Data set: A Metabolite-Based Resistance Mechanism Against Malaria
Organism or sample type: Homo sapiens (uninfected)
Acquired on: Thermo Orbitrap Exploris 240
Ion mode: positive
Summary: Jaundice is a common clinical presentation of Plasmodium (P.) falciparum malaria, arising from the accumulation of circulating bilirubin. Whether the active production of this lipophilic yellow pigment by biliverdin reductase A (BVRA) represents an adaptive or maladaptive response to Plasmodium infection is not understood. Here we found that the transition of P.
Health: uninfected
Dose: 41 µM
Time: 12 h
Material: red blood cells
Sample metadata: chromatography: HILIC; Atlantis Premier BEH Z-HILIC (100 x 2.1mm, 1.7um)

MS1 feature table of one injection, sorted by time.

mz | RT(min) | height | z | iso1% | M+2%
113.1071 | 8.84 | 4.3e5 | - | - | -
176.0291 | 8.84 | 8.2e4 | - | - | -
246.1097 | 8.84 | 6.0e4 | - | - | -
132.1015 | 8.86 | 3.8e5 | - | - | -
133.0735 | 8.86 | 2.1e5 | - | - | -
283.0621 | 8.86 | 9.8e4 | - | - | -
267.0883 | 8.86 | 8.9e4 | - | - | -
190.1257 | 8.86 | 5.5e4 | - | - | -
380.3365 | 8.86 | 5.3e4 | - | - | -
114.0660 | 8.87 | 2.9e5 | - | - | -
129.1021 | 8.87 | 1.4e5 | - | - | -
232.0017 | 8.89 | 6.8e4 | - | - | -
115.1228 | 8.90 | 4.1e5 | - | - | -
494.8108 | 8.90 | 4.0e5 | - | - | -
132.0730 | 8.90 | 3.8e5 | - | - | -
470.8109 | 8.90 | 2.1e5 | - | - | -
132.0709 | 8.90 | 1.7e5 | - | - | -
303.8833 | 8.90 | 1.5e5 | - | - | -
133.0686 | 8.90 | 1.3e5 | 1 | 17 | -
511.8374 | 8.90 | 1.1e5 | - | - | -
487.8376 | 8.90 | 8.8e4 | - | - | -
488.8215 | 8.90 | 8.5e4 | - | - | -
535.8376 | 8.90 | 7.9e4 | - | - | -
86.0599 | 8.90 | 7.9e4 | - | - | -
492.8155 | 8.90 | 6.2e4 | - | - | -
512.8213 | 8.90 | 5.9e4 | - | - | -
102.1275 | 8.92 | 2.6e5 | - | - | -
509.2466 | 8.92 | 2.2e5 | - | - | -
186.9807 | 8.92 | 1.9e5 | - | - | -
422.1052 | 8.92 | 7.6e4 | - | - | -
508.0022 | 8.92 | 6.1e4 | - | - | -
233.0783 | 8.94 | 8.3e4 | - | - | -
227.1387 | 8.94 | 6.2e4 | - | - | -
136.0478 | 8.95 | 4.1e5 | - | - | -
152.0218 | 8.95 | 1.7e5 | - | - | -
384.1495 | 8.95 | 8.3e4 | - | - | -
192.0143 | 8.97 | 2.5e5 | - | - | -
83.0602 | 8.97 | 2.0e5 | - | - | -
155.0618 | 8.97 | 1.3e5 | - | - | -
406.1313 | 8.97 | 1.1e5 | - | - | -
132.0973 | 8.97 | 8.1e4 | - | - | -
244.0278 | 8.97 | 7.8e4 | - | - | -
460.1608 | 8.97 | 7.7e4 | - | - | -
118.1225 | 8.97 | 7.3e4 | - | - | -
378.1776 | 8.97 | 7.2e4 | - | - | -
394.3522 | 8.97 | 6.0e4 | - | - | -
363.0709 | 8.98 | 1.4e5 | - | - | -
132.0843 | 8.98 | 8.1e4 | - | - | -
258.9883 | 8.98 | 6.4e4 | - | - | -
114.0660 | 9.00 | 6.1e5 | - | - | -
176.0403 | 9.00 | 4.7e5 | 1 | 6 | -
323.0836 | 9.00 | 1.1e5 | - | - | -
700.3173 | 9.00 | 7.1e4 | - | - | -
234.0016 | 9.00 | 6.4e4 | - | - | -
809.4045 | 9.00 | 5.9e4 | - | - | -
301.1016 | 9.00 | 5.6e4 | - | - | -
425.0452 | 9.00 | 5.2e4 | - | - | -
260.0016 | 9.00 | 5.2e4 | - | - | -
547.2662 | 9.01 | 5.2e5 | 1 | 14 | -
307.1096 | 9.01 | 3.0e5 | 1 | 12 | -
432.1709 | 9.01 | 2.5e5 | 1 | 13 | -
678.3355 | 9.01 | 2.0e5 | 1 | 27 | -
264.1429 | 9.01 | 1.8e5 | - | - | -
146.0810 | 9.01 | 1.2e5 | - | - | -
516.1220 | 9.01 | 9.5e4 | 1 | 31 | -
385.0530 | 9.01 | 9.3e4 | - | - | -
329.0916 | 9.01 | 8.7e4 | - | - | -
525.2842 | 9.03 | 1.4e5 | - | - | -
249.1554 | 9.03 | 1.0e5 | - | - | -
298.9806 | 9.03 | 9.9e4 | - | - | -
190.1296 | 9.03 | 7.3e4 | - | - | -
401.0267 | 9.03 | 5.7e4 | - | - | -
438.1789 | 9.04 | 3.2e5 | 1 | 11 | -
616.1756 | 9.04 | 7.5e4 | - | - | -
482.4045 | 9.04 | 7.4e4 | - | - | -
94.0619 | 9.06 | 2.0e5 | - | - | -
132.1014 | 9.08 | 3.5e5 | - | - | -
132.0805 | 9.08 | 2.7e5 | - | - | -
162.1122 | 9.08 | 1.9e5 | 1 | 10 | -
132.0815 | 9.08 | 1.2e5 | - | - | -
113.1071 | 9.09 | 4.7e5 | - | - | -
171.1489 | 9.09 | 2.1e5 | - | - | -
192.1228 | 9.09 | 5.9e4 | - | - | -
194.1173 | 9.11 | 4.2e5 | - | - | -
263.0823 | 9.11 | 1.8e5 | - | - | -
247.1084 | 9.11 | 9.3e4 | - | - | -
141.1384 | 9.11 | 5.6e4 | - | - | -
115.1228 | 9.14 | 5.1e5 | - | - | -
494.8111 | 9.14 | 1.7e5 | - | - | -
470.8111 | 9.14 | 7.9e4 | - | - | -
393.3386 | 9.14 | 6.6e4 | 1 | 28 | -
374.3009 | 9.14 | 5.6e4 | - | - | -
118.0861 | 9.17 | 4.2e5 | - | - | -
72.0807 | 9.17 | 3.2e5 | - | - | -
102.1275 | 9.17 | 2.6e5 | - | - | -
185.9595 | 9.17 | 1.0e5 | - | - | -
194.1173 | 9.18 | 4.1e5 | - | - | -
169.9856 | 9.18 | 2.1e5 | - | - | -
102.0548 | 9.18 | 9.3e4 | - | - | -
159.1490 | 9.18 | 6.3e4 | - | - | -
180.0031 | 9.20 | 5.2e4 | - | - | -
88.0755 | 9.21 | 2.5e5 | - | - | -
124.0788 | 9.21 | 2.4e5 | - | - | -
164.0292 | 9.23 | 8.5e4 | - | - | -
129.0657 | 9.25 | 3.0e5 | 1 | 5 | -
228.1955 | 9.25 | 7.6e4 | - | - | -
239.1486 | 9.26 | 2.9e5 | - | - | -
210.1962 | 9.26 | 9.2e4 | - | - | -
64.0157 | 9.29 | 2.8e5 | - | - | -
156.1493 | 9.29 | 1.1e5 | - | - | -
184.9853 | 9.34 | 4.3e5 | - | - | -
194.1173 | 9.34 | 3.9e5 | - | - | -
64.0157 | 9.34 | 3.0e5 | - | - | -
132.0766 | 9.34 | 2.3e5 | - | - | -
162.9068 | 9.34 | 6.1e4 | - | - | -
130.1588 | 9.35 | 3.1e5 | - | - | -
114.0911 | 9.35 | 1.6e5 | - | - | -
226.9513 | 9.37 | 7.4e4 | - | - | -
75.0933 | 9.39 | 6.9e4 | - | - | -
113.1072 | 9.42 | 4.9e5 | 1 | 8 | -
143.1541 | 9.42 | 1.7e5 | - | - | -
116.1068 | 9.42 | 1.1e5 | - | - | -
114.0660 | 9.43 | 6.5e5 | - | - | -
102.1275 | 9.43 | 2.8e5 | - | - | -
184.1805 | 9.45 | 2.6e5 | - | - | -
182.1649 | 9.45 | 2.2e5 | - | - | -
115.1228 | 9.46 | 5.0e5 | - | - | -
64.0156 | 9.46 | 3.1e5 | - | - | -
240.1803 | 9.46 | 1.4e5 | - | - | -
375.3212 | 9.46 | 1.0e5 | - | - | -
157.1333 | 9.46 | 9.5e4 | - | - | -
144.1381 | 9.46 | 8.6e4 | - | - | -
97.0758 | 9.46 | 8.4e4 | - | - | -
171.1489 | 9.48 | 2.0e5 | - | - | -
284.2064 | 9.48 | 1.3e5 | - | - | -
494.8109 | 9.48 | 1.0e5 | - | - | -
287.0804 | 9.48 | 7.2e4 | - | - | -
364.3417 | 9.48 | 5.3e4 | - | - | -
64.0156 | 9.49 | 2.3e5 | - | - | -
74.0977 | 9.49 | 1.7e5 | - | - | -
408.3678 | 9.49 | 6.1e4 | - | - | -
279.0929 | 9.49 | 5.8e4 | - | - | -
118.0860 | 9.52 | 4.0e5 | 1 | 7 | -
300.2013 | 9.52 | 1.2e5 | - | - | -
139.1228 | 9.54 | 3.7e5 | - | - | -
89.1071 | 9.54 | 6.2e4 | - | - | -
247.1082 | 9.54 | 5.3e4 | - | - | -
115.1228 | 9.55 | 4.5e5 | - | - | -
88.0755 | 9.55 | 2.9e5 | - | - | -
90.0911 | 9.55 | 1.3e5 | - | - | -
203.2228 | 9.55 | 1.2e5 | - | - | -
368.2193 | 9.55 | 5.8e4 | - | - | -
72.0807 | 9.57 | 3.0e5 | - | - | -
299.0433 | 9.57 | 2.9e5 | - | - | -
167.0126 | 9.57 | 8.2e4 | - | - | -
543.1500 | 9.57 | 7.4e4 | - | - | -
170.1173 | 9.57 | 5.9e4 | - | - | -
328.2325 | 9.57 | 5.9e4 | - | - | -
74.0986 | 9.57 | 5.4e4 | - | - | -
283.0694 | 9.59 | 4.3e5 | - | - | -
537.1418 | 9.59 | 2.4e5 | - | - | -
298.1539 | 9.59 | 1.7e5 | - | - | -
438.3783 | 9.59 | 1.0e5 | - | - | -
189.1231 | 9.59 | 8.4e4 | - | - | -
360.0044 | 9.59 | 7.9e4 | - | - | -
557.1009 | 9.59 | 7.7e4 | - | - | -
315.0175 | 9.59 | 7.3e4 | - | - | -
559.1236 | 9.59 | 5.4e4 | - | - | -
521.1677 | 9.60 | 4.5e5 | 1 | 14 | -
555.1052 | 9.60 | 2.2e5 | - | - | -
775.2400 | 9.60 | 1.7e5 | - | - | -
144.0653 | 9.60 | 1.3e5 | - | - | -
262.0863 | 9.60 | 1.1e5 | - | - | -
125.0708 | 9.60 | 1.0e5 | - | - | -
278.0595 | 9.60 | 8.6e4 | - | - | -
130.0861 | 9.60 | 7.7e4 | - | - | -
61.0395 | 9.60 | 6.7e4 | - | - | -
166.0530 | 9.62 | 5.6e5 | - | - | -
759.2660 | 9.62 | 4.2e5 | 1 | 36 | -
167.1540 | 9.62 | 2.3e5 | - | - | -
629.7271 | 9.62 | 9.5e4 | - | - | -
521.2410 | 9.63 | 3.8e5 | - | - | -
285.1387 | 9.63 | 3.5e5 | - | - | -
172.0668 | 9.63 | 2.6e5 | - | - | -
748.2746 | 9.63 | 2.3e5 | - | - | -
191.1023 | 9.63 | 1.9e5 | - | - | -
370.1750 | 9.63 | 1.6e5 | - | - | -
753.7588 | 9.63 | 1.3e5 | - | - | -
239.1415 | 9.63 | 1.2e5 | - | - | -
262.0861 | 9.63 | 1.2e5 | - | - | -
384.2633 | 9.63 | 1.1e5 | - | - | -
286.1592 | 9.65 | 3.7e5 | - | - | -
302.1141 | 9.65 | 2.6e5 | - | - | -
239.0833 | 9.65 | 1.9e5 | - | - | -
239.0931 | 9.66 | 6.0e5 | - | - | -
239.1205 | 9.66 | 5.3e5 | - | - | -
404.1511 | 9.66 | 5.1e5 | - | - | -
81.9209 | 9.66 | 3.4e5 | - | - | -
541.1135 | 9.66 | 2.1e5 | 1 | 39 | 97
856.3326 | 9.66 | 2.0e5 | 1 | 85 | -
759.3392 | 9.66 | 1.9e5 | - | - | -
126.0548 | 9.66 | 1.6e5 | - | - | -
793.2039 | 9.66 | 1.4e5 | - | - | -
747.2708 | 9.66 | 1.2e5 | - | - | -
239.1233 | 9.68 | 4.9e5 | - | - | -
477.2216 | 9.68 | 4.7e5 | - | - | -
865.3199 | 9.68 | 4.3e5 | 2 | 54 | -
854.3289 | 9.68 | 3.5e5 | - | - | -
88.0755 | 9.68 | 3.4e5 | - | - | -
481.1950 | 9.68 | 2.1e5 | - | - | -
116.0704 | 9.68 | 2.1e5 | - | - | -
735.2773 | 9.68 | 2.0e5 | - | - | -
410.1651 | 9.68 | 1.9e5 | - | - | -
152.0365 | 9.68 | 1.8e5 | - | - | -
854.8283 | 9.68 | 1.7e5 | - | - | -
761.3625 | 9.68 | 1.3e5 | - | - | -
284.1407 | 9.68 | 1.1e5 | - | - | -
352.1641 | 9.68 | 9.4e4 | - | - | -
776.2157 | 9.68 | 8.8e4 | - | - | -
734.2776 | 9.69 | 4.8e5 | 2 | 70 | -
768.2126 | 9.69 | 3.0e5 | - | - | -
297.0206 | 9.69 | 9.9e4 | - | - | -
264.1055 | 9.69 | 9.8e4 | - | - | -
312.1947 | 9.71 | 5.3e5 | - | - | -
834.3510 | 9.71 | 4.6e5 | 2 | 88 | -
853.3284 | 9.71 | 4.6e5 | 2 | 93 | -
845.3417 | 9.71 | 4.1e5 | 2 | 104 | -
503.2005 | 9.71 | 3.9e5 | - | - | -
79.4785 | 9.71 | 2.8e5 | - | - | -
872.3062 | 9.71 | 2.3e5 | - | - | -
74.0599 | 9.71 | 2.2e5 | - | - | -
856.8345 | 9.71 | 2.0e5 | 2 | 84 | -
292.0170 | 9.71 | 1.9e5 | - | - | -
119.3018 | 9.71 | 1.8e5 | - | - | -
522.2616 | 9.71 | 1.8e5 | - | - | -
123.0551 | 9.71 | 1.7e5 | - | - | -
538.1178 | 9.71 | 1.5e5 | - | - | -
336.0518 | 9.71 | 1.4e5 | - | - | -
333.0434 | 9.71 | 1.4e5 | - | - | -
873.8077 | 9.71 | 1.3e5 | - | - | -
279.0653 | 9.71 | 1.2e5 | - | - | -
99.0897 | 9.71 | 1.2e5 | - | - | -
237.0902 | 9.71 | 9.9e4 | - | - | -
60.0275 | 9.71 | 7.7e4 | - | - | -
534.1223 | 9.72 | 5.4e5 | - | - | -
760.3602 | 9.72 | 4.7e5 | - | - | -
265.1018 | 9.72 | 4.0e5 | - | - | -
536.1219 | 9.72 | 3.6e5 | - | - | -
99.0909 | 9.72 | 3.0e5 | - | - | -
295.0250 | 9.72 | 2.5e5 | - | - | -
221.0950 | 9.72 | 1.6e5 | - | - | -
726.2929 | 9.72 | 1.6e5 | - | - | -
242.0983 | 9.72 | 1.5e5 | - | - | -
162.0759 | 9.72 | 1.3e5 | - | - | -
502.2039 | 9.72 | 1.0e5 | - | - | -
864.3199 | 9.74 | 5.6e5 | 2 | 54 | -
539.1172 | 9.74 | 3.8e5 | 1 | 28 | -
774.2195 | 9.74 | 3.1e5 | 1 | 56 | -
258.1096 | 9.75 | 4.9e5 | - | - | -
738.7846 | 9.75 | 3.7e5 | - | - | -
746.7715 | 9.75 | 2.6e5 | - | - | -
537.1154 | 9.75 | 2.3e5 | - | - | -
518.1598 | 9.75 | 1.8e5 | - | - | -
239.0693 | 9.75 | 1.3e5 | - | - | -
239.0492 | 9.75 | 1.3e5 | - | - | -
125.0707 | 9.75 | 1.3e5 | - | - | -
247.1284 | 9.75 | 1.1e5 | - | - | -
384.2632 | 9.77 | 8.9e4 | - | - | -
284.1465 | 9.78 | 6.3e5 | - | - | -
521.1676 | 9.78 | 4.0e5 | - | - | -
283.0694 | 9.78 | 3.9e5 | - | - | -
385.1746 | 9.78 | 3.1e5 | - | - | -
775.2402 | 9.78 | 1.7e5 | - | - | -
199.1802 | 9.78 | 1.5e5 | - | - | -
555.1054 | 9.78 | 9.9e4 | - | - | -
261.1307 | 9.78 | 9.9e4 | - | - | -
139.9877 | 9.78 | 7.5e4 | - | - | -
171.1489 | 9.80 | 2.6e5 | - | - | -
298.1540 | 9.80 | 1.7e5 | - | - | -
168.0686 | 9.80 | 6.8e4 | - | - | -
195.1225 | 9.82 | 3.0e5 | - | - | -
132.0765 | 9.82 | 1.9e5 | - | - | -
76.0391 | 9.82 | 1.7e5 | - | - | -
300.2013 | 9.82 | 1.2e5 | - | - | -
494.8110 | 9.82 | 1.1e5 | - | - | -
438.3783 | 9.82 | 7.7e4 | 1 | 21 | -
102.1275 | 9.83 | 2.7e5 | - | - | -
97.0758 | 9.83 | 9.9e4 | - | - | -
406.1314 | 9.83 | 7.8e4 | - | - | -
230.0785 | 9.83 | 6.3e4 | - | - | -
241.1543 | 9.83 | 6.2e4 | - | - | -
173.0782 | 9.83 | 6.0e4 | - | - | -
118.0860 | 9.85 | 4.8e5 | - | - | -
212.1390 | 9.85 | 3.6e5 | - | - | -
88.0755 | 9.85 | 2.6e5 | - | - | -
117.1384 | 9.85 | 9.6e4 | - | - | -
145.1698 | 9.85 | 7.4e4 | - | - | -
130.0496 | 9.86 | 4.2e5 | - | - | -
154.1336 | 9.86 | 2.2e5 | - | - | -
115.1227 | 9.88 | 4.2e5 | - | - | -
198.1168 | 9.88 | 9.0e4 | - | - | -
118.1225 | 9.88 | 6.4e4 | - | - | -
114.0660 | 9.89 | 5.3e5 | - | - | -
113.1071 | 9.89 | 5.0e5 | - | - | -
194.1172 | 9.89 | 4.3e5 | - | - | -
184.1805 | 9.89 | 2.5e5 | - | - | -
83.0602 | 9.89 | 2.0e5 | - | - | -
118.0860 | 9.91 | 4.9e5 | - | - | -
76.0391 | 9.91 | 2.8e5 | - | - | -
129.1020 | 9.91 | 2.2e5 | - | - | -
74.0954 | 9.91 | 1.7e5 | - | - | -
368.2192 | 9.91 | 8.1e4 | - | - | -
417.2215 | 9.91 | 8.1e4 | - | - | -
257.1717 | 9.91 | 7.4e4 | - | - | -
191.0400 | 9.92 | 5.8e5 | 1 | 5 | -
203.2227 | 9.92 | 2.8e5 | - | - | -
247.1083 | 9.92 | 2.4e5 | 1 | 8 | -
207.0139 | 9.92 | 2.1e5 | - | - | -
359.0909 | 9.92 | 1.5e5 | - | - | -
256.1752 | 9.92 | 1.4e5 | 1 | 15 | -
162.1122 | 9.92 | 1.3e5 | - | - | -
217.1044 | 9.92 | 8.4e4 | - | - | -
75.0933 | 9.92 | 7.1e4 | - | - | -
233.0782 | 9.92 | 6.4e4 | - | - | -
527.1415 | 9.92 | 5.2e4 | - | - | -
154.1336 | 9.94 | 3.6e5 | 1 | 9 | -
472.2392 | 9.94 | 7.5e4 | - | - | -
395.2395 | 9.94 | 6.2e4 | - | - | -
199.1206 | 9.95 | 1.7e5 | - | - | -
198.1280 | 9.95 | 1.3e5 | - | - | -
210.1962 | 9.95 | 8.8e4 | - | - | -
147.0720 | 9.97 | 1.6e5 | - | - | -
147.0793 | 9.97 | 1.5e5 | - | - | -
198.1175 | 9.97 | 1.2e5 | - | - | -
270.1921 | 9.97 | 8.9e4 | - | - | -
290.9652 | 9.97 | 8.5e4 | - | - | -
244.0223 | 9.97 | 7.0e4 | - | - | -
200.1301 | 9.97 | 7.0e4 | - | - | -
147.0705 | 9.97 | 6.8e4 | - | - | -
371.0466 | 9.98 | 1.4e5 | - | - | -
293.0839 | 9.98 | 7.3e4 | - | - | -
262.1282 | 9.98 | 7.2e4 | - | - | -
95.0602 | 9.98 | 6.9e4 | - | - | -
191.1136 | 9.98 | 6.9e4 | - | - | -
373.0420 | 9.98 | 6.5e4 | - | - | -
250.0949 | 10.00 | 6.6e5 | 1 | 10 | 6
84.0442 | 10.00 | 5.4e5 | 1 | 4 | -
234.1209 | 10.00 | 4.5e5 | 1 | 9 | -
113.1071 | 10.00 | 4.3e5 | - | - | -
101.0707 | 10.00 | 2.0e5 | - | - | -
148.0733 | 10.00 | 1.8e5 | - | - | -
315.1271 | 10.00 | 1.5e5 | - | - | -
152.0315 | 10.00 | 1.4e5 | - | - | -
349.0646 | 10.00 | 1.4e5 | - | - | -
151.0475 | 10.00 | 1.3e5 | - | - | -
337.1090 | 10.00 | 9.2e4 | - | - | -
495.1337 | 10.00 | 8.2e4 | - | - | -
153.0656 | 10.00 | 7.0e4 | - | - | -
331.0921 | 10.00 | 6.9e4 | - | - | -
682.1578 | 10.00 | 5.7e4 | 1 | 31 | -
351.0601 | 10.00 | 5.4e4 | - | - | -
245.9930 | 10.02 | 2.4e5 | - | - | -
492.1254 | 10.02 | 1.8e5 | 1 | 16 | -
252.1438 | 10.02 | 1.7e5 | - | - | -
514.1073 | 10.02 | 1.7e5 | 1 | 18 | -
167.0215 | 10.02 | 6.6e4 | - | - | -
293.1452 | 10.02 | 5.4e4 | - | - | -
638.1942 | 10.02 | 5.3e4 | - | - | -
346.0565 | 10.03 | 1.8e5 | - | - | -
477.1610 | 10.03 | 6.2e4 | - | - | -
306.9390 | 10.03 | 5.7e4 | - | - | -
414.0439 | 10.03 | 5.7e4 | - | - | -
334.3374 | 10.05 | 5.7e4 | - | - | -
118.0861 | 10.06 | 4.5e5 | - | - | -
72.0807 | 10.09 | 3.0e5 | - | - | -
115.1228 | 10.11 | 4.5e5 | - | - | -
130.1588 | 10.11 | 2.9e5 | - | - | -
114.0911 | 10.11 | 1.5e5 | - | - | -
75.0933 | 10.11 | 6.5e4 | - | - | -
184.1806 | 10.12 | 2.4e5 | 1 | 14 | -
129.1021 | 10.12 | 1.8e5 | - | - | -
159.1490 | 10.14 | 6.0e4 | - | - | -
177.0244 | 10.17 | 2.2e5 | - | - | -
117.1384 | 10.17 | 1.1e5 | - | - | -
191.1388 | 10.19 | 1.2e5 | - | - | -
394.3523 | 10.19 | 5.4e4 | - | - | -
318.0252 | 10.22 | 6.7e4 | - | - | -
231.9774 | 10.22 | 6.1e4 | - | - | -
343.0154 | 10.22 | 5.2e4 | - | - | -
72.0807 | 10.23 | 3.0e5 | - | - | -
177.0244 | 10.23 | 3.0e5 | 1 | 5 | -
87.0551 | 10.23 | 1.7e5 | - | - | -
192.9983 | 10.23 | 1.2e5 | - | - | -
321.0335 | 10.23 | 5.2e4 | - | - | -
220.1053 | 10.25 | 6.5e5 | 1 | 12 | -
280.0916 | 10.25 | 6.1e5 | 1 | 8 | -
194.1173 | 10.25 | 4.2e5 | - | - | -
263.0823 | 10.25 | 2.4e5 | - | - | -
247.1083 | 10.25 | 1.2e5 | - | - | -
284.1061 | 10.25 | 1.2e5 | - | - | -
